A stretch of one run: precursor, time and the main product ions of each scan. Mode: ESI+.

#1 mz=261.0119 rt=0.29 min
80.9478 100
82.9462 16
203.0554 22

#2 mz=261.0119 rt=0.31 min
80.9478 100
82.9441 27
135.9407 4
140.0317 10
141.9616 8
143.0351 5
162.0531 6
191.0815 5
203.0555 25

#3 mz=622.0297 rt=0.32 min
245.9363 3
248.9146 5
274.9258 3
287.9444 4
289.9411 3
413.9749 3
477.9893 3
540.0106 15
558.0130 3
622.0295 100

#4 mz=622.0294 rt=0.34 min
212.9131 6
227.9258 6
229.9194 4
289.9398 4
393.9689 7
455.9897 4
477.9879 6
540.0054 10
558.0200 5
622.0297 100

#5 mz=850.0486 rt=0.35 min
203.0541 21
225.9328 7
245.9378 16
268.9211 6
299.9258 6
320.9324 8
563.9603 6
808.0001 100
809.0267 8
850.0401 11

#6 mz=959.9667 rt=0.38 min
236.9598 15
250.9114 21
290.9444 14
320.1134 17
402.9290 16
451.1369 14
559.8652 14
922.0135 100
957.9694 28
958.0187 33

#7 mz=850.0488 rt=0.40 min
175.9896 10
212.9203 6
221.9474 6
227.9252 6
245.9329 7
319.9264 8
543.9609 5
808.0037 100
809.0028 16
850.0498 18

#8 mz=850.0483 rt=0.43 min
203.0544 5
225.9334 5
228.9298 5
232.9213 6
431.9485 6
675.9951 9
694.0031 5
808.0049 100
809.0056 19
850.0436 17

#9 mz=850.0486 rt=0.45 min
227.9249 9
246.9212 8
248.9186 10
431.9471 6
543.9714 7
563.9842 6
675.9862 6
807.9998 100
808.9956 13
850.0504 17

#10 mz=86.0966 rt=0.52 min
84.9600 9
85.0415 11
86.0596 9
86.0970 100

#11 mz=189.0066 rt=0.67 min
84.9616 100
90.9468 14
97.9730 14
113.0098 17
117.9493 16
143.0016 15
144.0047 17
172.9808 14
179.0267 17
181.0403 24

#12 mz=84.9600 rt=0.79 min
84.0443 17
84.0802 26
84.9610 100
85.0291 22

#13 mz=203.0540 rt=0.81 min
84.9619 14
97.9683 21
99.9483 15
118.9434 72
136.9510 40
141.9588 52
150.9786 15
159.9696 100
160.9734 16
163.0268 28

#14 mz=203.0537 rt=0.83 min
84.9593 32
113.9626 25
118.9436 65
136.9548 60
141.9603 63
159.9696 100
160.9672 22
163.0042 17
179.0007 19
203.0510 35

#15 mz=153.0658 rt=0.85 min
124.9993 5
129.0330 12
132.0740 10
136.0382 19
140.0724 14
145.0518 15
148.0373 10
153.0630 100

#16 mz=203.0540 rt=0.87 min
84.9619 76
90.9483 18
97.9690 48
113.9643 27
118.9432 100
131.9677 22
136.9538 50
141.9587 61
159.9684 64
181.0356 17

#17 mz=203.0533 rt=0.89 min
84.9595 88
88.9317 20
113.9652 42
118.9430 100
136.9540 57
141.9600 89
159.9705 82
160.9704 18
163.0249 19
181.0370 23

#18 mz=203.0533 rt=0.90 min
84.9608 41
97.9706 76
113.9641 54
116.9506 26
136.9514 93
141.9604 93
143.0008 29
159.9689 100
163.0311 36
179.0044 39

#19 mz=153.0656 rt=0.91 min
81.0369 10
81.0710 9
98.0177 8
101.8879 10
109.0999 8
126.0545 8
131.0365 10
136.1331 10
137.0628 9
153.0684 100

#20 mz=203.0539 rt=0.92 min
97.9685 62
100.9327 22
113.9633 30
118.9433 52
136.9558 56
141.9590 57
159.9702 100
160.9731 18
181.0419 29
203.0568 18

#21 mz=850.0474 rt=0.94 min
236.9581 12
247.9323 15
320.9172 13
337.9500 12
359.9536 14
593.4938 10
807.9979 100
809.0082 20
809.9928 11
850.0415 31

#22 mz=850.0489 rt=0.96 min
203.0502 13
299.9279 9
411.9378 10
543.9629 9
565.3125 11
693.9929 11
808.0031 100
809.0120 30
809.9946 9
850.0416 24

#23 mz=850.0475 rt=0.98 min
245.9370 6
248.9176 7
259.9425 8
337.9581 8
543.9565 6
563.9905 9
675.9749 11
808.0037 100
808.9986 15
850.0423 21

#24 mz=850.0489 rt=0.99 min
227.9248 13
299.9359 7
431.9463 10
482.9984 6
543.9687 7
563.9636 6
675.9766 8
768.6837 6
808.0016 100
808.9986 14

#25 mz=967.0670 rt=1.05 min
228.9088 8
412.0040 8
433.9467 10
435.9229 9
677.9755 12
790.0044 12
809.0059 11
921.6572 9
922.0039 100
923.0251 15

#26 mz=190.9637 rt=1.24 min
84.9593 100
111.0649 9
137.0281 12
145.0179 24
149.1348 8
149.9402 8
156.9666 9
171.9935 10
181.0407 14
182.0254 9

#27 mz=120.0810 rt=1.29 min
118.9438 12
119.0349 7
119.0927 15
120.0131 10
120.0821 100

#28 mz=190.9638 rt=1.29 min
84.9606 100
102.9697 21
125.9865 24
144.0004 9
145.0175 9
155.0006 9
162.9719 8
163.0275 15
164.9834 12
181.0372 20

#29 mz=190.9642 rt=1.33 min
80.9915 11
84.9599 100
90.9482 10
110.0485 10
144.9977 12
145.0167 10
149.0149 16
162.9725 11
163.0271 31
183.0199 13

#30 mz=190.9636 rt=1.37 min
84.9595 100
109.0980 7
118.9426 12
125.9898 11
137.0296 13
148.0121 9
149.9420 10
163.0282 18
166.9838 7
185.0405 9

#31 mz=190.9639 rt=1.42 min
84.9593 100
86.9582 17
90.9027 18
126.9921 20
131.9494 15
144.9864 15
145.0188 34
162.0106 33
168.9407 17
173.1267 19

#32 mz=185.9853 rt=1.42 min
84.9604 100
102.9733 22
114.9576 13
125.9881 16
141.9566 30
159.9688 22
161.9709 13
162.0096 19
163.0297 36
181.0377 13

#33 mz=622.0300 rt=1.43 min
204.9743 3
245.9341 3
285.9536 3
287.9468 4
331.9501 4
475.9931 5
477.9911 4
539.9975 11
558.0104 3
622.0305 100

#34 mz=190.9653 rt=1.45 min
84.9597 100
130.0395 11
132.9685 14
143.9996 11
161.9822 22
163.0253 10
165.0075 20
165.0543 10
171.1189 10
181.0400 24

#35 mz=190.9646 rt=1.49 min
84.9594 100
85.0310 13
118.0262 12
125.9893 32
144.0008 41
144.9588 27
145.0182 31
163.0320 42
174.9931 19
181.0379 17

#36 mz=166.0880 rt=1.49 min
84.9596 58
88.9523 11
118.9416 23
120.0822 100
125.9878 10
131.0444 13
144.0018 9
146.9702 10
148.9744 8
166.0846 21

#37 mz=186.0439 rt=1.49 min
84.9601 100
86.9626 13
114.9555 12
115.9581 12
117.9790 12
125.9856 24
139.9628 12
157.9726 12
163.0307 17
181.0367 29

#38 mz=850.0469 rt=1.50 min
164.9613 9
173.9977 10
175.9883 10
227.9288 11
431.9505 12
675.9875 12
725.6766 9
807.9370 15
808.0051 100
809.0063 31

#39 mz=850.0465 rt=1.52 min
157.8802 8
175.9892 10
299.9239 9
523.9560 12
625.3591 8
675.9897 9
808.0010 100
809.0028 13
809.0416 13
850.0410 19

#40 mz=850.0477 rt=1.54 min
175.9867 13
245.9384 10
247.9303 7
263.9139 8
329.9840 6
563.9866 8
732.8693 6
808.0050 100
809.0228 6
850.0593 23

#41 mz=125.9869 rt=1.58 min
84.9598 100
92.0120 9
99.0058 7
100.9932 8
102.9702 18
105.0394 16
107.9498 8
110.0351 7
115.0081 9
122.0304 10

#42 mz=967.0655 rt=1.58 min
172.9690 8
410.4230 8
453.9428 18
464.1088 8
676.0051 8
677.2076 10
752.8563 8
759.7143 8
922.0187 100
923.0253 13

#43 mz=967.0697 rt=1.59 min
216.9554 14
278.9133 13
353.8910 9
403.3685 11
473.9460 8
565.9637 12
677.9608 16
789.9841 9
922.0052 100
923.0023 20

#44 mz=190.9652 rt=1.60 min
84.9593 100
102.9738 30
143.9948 35
144.9553 27
154.9311 21
157.0121 19
163.0303 28
180.9705 21
181.0405 32
183.0149 20

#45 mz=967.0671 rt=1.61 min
83.0220 12
229.9195 9
238.9581 9
319.9285 8
540.8042 8
590.9004 10
777.7416 7
922.0098 100
923.0306 14
944.0168 9

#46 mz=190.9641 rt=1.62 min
84.9595 100
88.9520 29
143.9982 39
144.9596 20
155.1089 16
162.0080 29
162.9672 18
163.0355 15
173.1168 23
181.0380 15

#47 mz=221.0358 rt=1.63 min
95.0860 14
107.0871 14
118.9428 100
134.9766 18
135.9442 14
136.9527 71
145.9920 17
163.0334 25
178.9756 15
206.1258 21

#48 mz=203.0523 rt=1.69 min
84.9620 47
113.9633 46
115.9460 21
116.9717 23
118.9399 50
136.9534 73
141.9601 100
159.9671 38
160.9657 46
178.9774 31

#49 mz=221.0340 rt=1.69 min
84.9592 30
96.0457 17
118.9403 27
136.9534 100
143.0016 18
146.9968 27
160.8202 19
177.9613 19
178.9980 37
215.0369 23

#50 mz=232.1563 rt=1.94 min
85.0269 30
103.9799 19
160.0003 15
161.0140 15
163.0242 15
185.0963 19
188.0676 18
191.0256 24
204.0254 22
232.1559 100

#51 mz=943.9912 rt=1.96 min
291.8941 7
513.2847 6
524.3891 6
539.4974 6
728.4662 7
734.3521 6
768.9699 6
794.8596 6
902.3644 6
943.9933 100

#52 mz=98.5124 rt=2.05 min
78.9972 14
82.9981 13
87.0036 100
94.0251 15
96.0098 40

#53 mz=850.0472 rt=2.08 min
132.0535 7
165.9448 9
299.9272 9
304.0284 6
318.9233 8
340.9075 8
607.6657 9
807.9983 100
809.0005 15
850.0449 12

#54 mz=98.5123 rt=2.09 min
87.0044 100
96.0051 23
96.1115 5

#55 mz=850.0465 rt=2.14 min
236.9565 19
297.9268 10
299.9262 11
371.8831 11
682.3220 9
690.0522 10
807.9487 21
808.0032 100
809.0164 18
850.0540 28

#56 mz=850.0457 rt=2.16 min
216.9480 15
247.9338 17
299.9275 12
359.9502 17
451.9550 13
563.9672 16
675.9867 15
808.0024 100
809.0019 25
850.0524 17

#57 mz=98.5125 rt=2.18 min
77.9996 11
86.9805 10
87.0046 60
95.0178 14
96.0092 100

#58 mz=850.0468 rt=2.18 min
227.9216 11
240.0969 8
245.9424 10
474.9127 8
622.8024 8
628.3479 8
659.7051 8
807.9999 100
808.9979 14
850.0460 19

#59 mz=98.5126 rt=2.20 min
87.0058 76
87.0310 5
96.0102 100

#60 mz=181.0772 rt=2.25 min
90.9471 7
97.9689 24
111.9668 7
113.9681 8
123.0412 12
141.9597 19
157.9753 8
159.9692 32
179.0513 6
181.0757 100

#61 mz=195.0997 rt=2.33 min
81.0366 19
84.9608 12
126.0653 20
134.8849 16
137.0587 22
152.9348 16
154.9665 28
172.9735 20
183.9112 13
195.1018 100

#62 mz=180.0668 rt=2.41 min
105.0356 100
106.0374 7
117.0236 9
125.0937 4
133.0279 8
134.0620 8
150.9799 6
152.9515 13
177.0494 10

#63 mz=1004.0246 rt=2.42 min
82.9441 8
110.0730 10
405.9429 7
531.7533 7
656.7557 8
847.6503 9
923.0178 7
943.9865 100
944.0742 14
944.9893 19

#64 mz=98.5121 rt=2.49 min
87.0041 100
87.1089 11
96.0088 73
96.9928 11

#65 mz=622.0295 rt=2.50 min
245.9378 8
287.9480 7
288.9404 3
291.9451 3
331.9488 6
413.9767 4
415.9705 3
475.9993 3
540.0086 13
622.0309 100

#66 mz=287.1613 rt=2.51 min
112.0878 23
120.0810 100
127.0842 10
141.1115 13
151.1207 11
162.1168 23
166.0855 42
194.1305 11
195.1135 32
254.1616 81

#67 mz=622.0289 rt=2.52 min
226.9200 3
245.9332 5
248.9183 5
289.9476 4
349.9637 4
351.9587 4
477.9843 6
540.0086 17
558.0140 6
622.0285 100

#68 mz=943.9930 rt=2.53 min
127.0405 16
240.1383 20
404.9992 15
557.5884 15
558.0442 17
618.6268 19
720.3331 14
780.7340 16
793.6871 15
943.9957 100

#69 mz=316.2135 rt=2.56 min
76.0392 6
102.0923 51
102.9469 6
123.1157 18
140.9995 8
167.1079 6
227.0302 6
257.1046 6
258.2497 7
316.2154 100

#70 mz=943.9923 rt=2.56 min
107.0683 9
147.0756 10
274.0919 20
327.9710 9
354.0888 15
574.1159 10
865.8984 10
889.1811 9
941.0720 9
943.9966 100

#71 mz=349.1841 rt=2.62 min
138.0118 9
169.0181 10
213.9885 9
214.9222 8
247.0861 7
263.1410 7
311.8440 7
312.9606 7
346.9928 8
349.1860 100

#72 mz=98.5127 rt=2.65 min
77.9991 11
85.0248 8
87.0044 100
96.0098 40

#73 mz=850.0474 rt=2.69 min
153.0530 4
175.9890 4
245.0815 4
515.7823 5
652.0434 6
802.2099 5
807.8695 4
807.9995 100
809.0043 11
850.0565 17

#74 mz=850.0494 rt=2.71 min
236.9646 13
319.9370 13
357.9194 4
543.9601 4
655.9665 7
657.3986 5
675.9796 8
808.0028 100
809.0074 13
850.0468 21

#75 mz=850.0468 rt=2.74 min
323.0216 4
355.9052 5
384.0411 5
512.8462 4
629.2023 5
749.1302 6
808.0046 100
808.9853 10
809.9858 5
850.0571 13

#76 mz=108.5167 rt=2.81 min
81.0660 10
87.0046 100
89.9384 9
94.0171 13
96.0111 52
105.0170 27
106.0248 14

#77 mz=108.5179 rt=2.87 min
77.9994 50
82.9961 19
86.0076 18
87.8898 27
96.0075 100
97.0118 24
98.0111 21
99.0143 19
103.9977 34
105.0170 18

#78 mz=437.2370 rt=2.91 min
202.8612 15
235.1567 14
236.1514 13
246.8939 13
247.0329 16
256.1096 18
374.9117 14
423.1884 14
432.0572 14
437.2323 100

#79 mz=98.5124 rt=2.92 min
77.9986 9
78.0214 10
86.0059 11
87.0038 100
96.0100 27
96.9997 9

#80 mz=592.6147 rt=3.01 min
120.0842 43
139.0523 19
175.0701 38
187.0730 23
389.1263 57
425.2236 23
442.7457 28
534.7988 37
586.6185 23
592.6194 100

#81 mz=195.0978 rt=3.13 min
108.0524 49
113.9637 51
117.9934 52
135.0448 100
136.9306 52
152.9485 43
155.0678 55
168.1147 48
174.9739 72
179.1579 51

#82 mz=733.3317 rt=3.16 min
185.0546 15
187.0690 19
243.1414 13
327.1572 11
341.1102 12
389.1367 12
445.2538 36
563.1296 12
645.3378 20
733.3321 100

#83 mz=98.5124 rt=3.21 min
77.9989 9
87.0060 76
88.0044 12
90.9450 7
96.0107 100
96.9988 5

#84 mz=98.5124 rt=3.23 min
77.9984 10
82.9974 9
86.0018 12
87.0050 100
95.0156 20
96.0103 86
97.0115 11

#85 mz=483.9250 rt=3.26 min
86.0978 100
130.0617 32
132.1027 71
159.0927 46
160.0897 17
167.0913 28
239.1114 15
242.1957 16
297.2948 13
463.2638 14

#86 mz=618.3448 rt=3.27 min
212.9124 55
269.9361 43
274.9395 40
287.9524 70
290.9257 58
329.9519 66
331.9530 97
351.0111 38
540.0156 100
558.0307 68

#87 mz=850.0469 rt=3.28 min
83.0215 8
175.9886 8
182.0814 6
212.9066 6
464.9557 6
781.5502 7
807.0407 6
808.0054 100
809.0054 20
850.0545 17

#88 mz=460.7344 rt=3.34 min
120.0798 22
171.0768 14
181.0735 9
263.1410 100
265.1398 17
357.9935 9
369.1920 11
378.1992 23
380.2193 10
460.7319 13

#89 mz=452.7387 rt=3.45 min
192.1115 14
254.1626 8
263.1414 100
264.1372 12
312.6778 9
313.1617 11
321.6740 12
350.1707 13
361.1945 9
452.7414 13

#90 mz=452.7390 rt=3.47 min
120.0785 23
167.1228 9
254.1629 8
263.1392 100
264.1437 16
322.1702 12
370.1834 8
370.6931 10
443.7333 14
452.7389 12

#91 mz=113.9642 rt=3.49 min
90.9449 22
97.9888 7
99.0216 15
108.0138 13
113.9660 100

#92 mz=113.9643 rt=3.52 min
90.9487 11
97.0647 14
98.0296 12
100.9403 12
108.0114 9
113.9640 100

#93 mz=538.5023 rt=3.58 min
265.9792 22
327.9960 18
348.8374 18
428.4627 16
430.0009 18
480.0163 17
498.4884 75
498.9884 17
507.4994 100
507.9950 24

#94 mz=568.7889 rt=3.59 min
86.0982 58
213.0843 40
227.1114 55
263.1410 45
488.2347 36
539.5822 77
539.9227 71
540.2545 100
542.3044 43
543.3130 40

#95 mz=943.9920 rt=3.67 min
82.9448 11
404.4708 7
492.2715 8
545.2626 7
571.8417 7
637.0811 7
726.5536 8
744.8237 7
872.3838 10
943.9941 100

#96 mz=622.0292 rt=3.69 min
186.9654 3
288.9367 2
393.9771 2
413.9702 2
415.9743 3
475.9956 4
477.9966 3
540.0038 10
558.0090 5
622.0317 100

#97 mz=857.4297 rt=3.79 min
110.0684 59
166.0993 61
186.1201 59
209.1056 75
264.1369 79
465.3630 66
478.9410 66
664.7714 59
824.2328 100
857.4308 56

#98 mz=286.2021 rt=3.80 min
85.0296 34
200.9887 11
213.0232 9
225.9138 11
227.1269 28
229.0726 9
243.0224 9
253.0898 10
261.0966 9
286.2048 100

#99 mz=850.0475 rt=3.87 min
172.1091 7
196.1250 7
228.9113 8
299.9207 7
387.8774 7
543.9592 9
727.9407 8
807.9936 100
809.0419 19
850.0519 15

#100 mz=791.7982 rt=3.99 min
141.1007 65
191.1174 65
198.0910 63
245.1059 100
268.0198 74
471.0371 72
478.7143 80
604.2096 77
639.8246 71
733.3881 65

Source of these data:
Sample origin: Homo sapiens
Mass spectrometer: maXis 4G
Preparation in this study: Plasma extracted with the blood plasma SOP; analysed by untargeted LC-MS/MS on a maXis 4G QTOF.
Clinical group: healthy
Material: blood plasma
Project: Nobel twin study blood plasma
Keywords: blood, serum, twins, NAFLD, Cirrhosis
Repository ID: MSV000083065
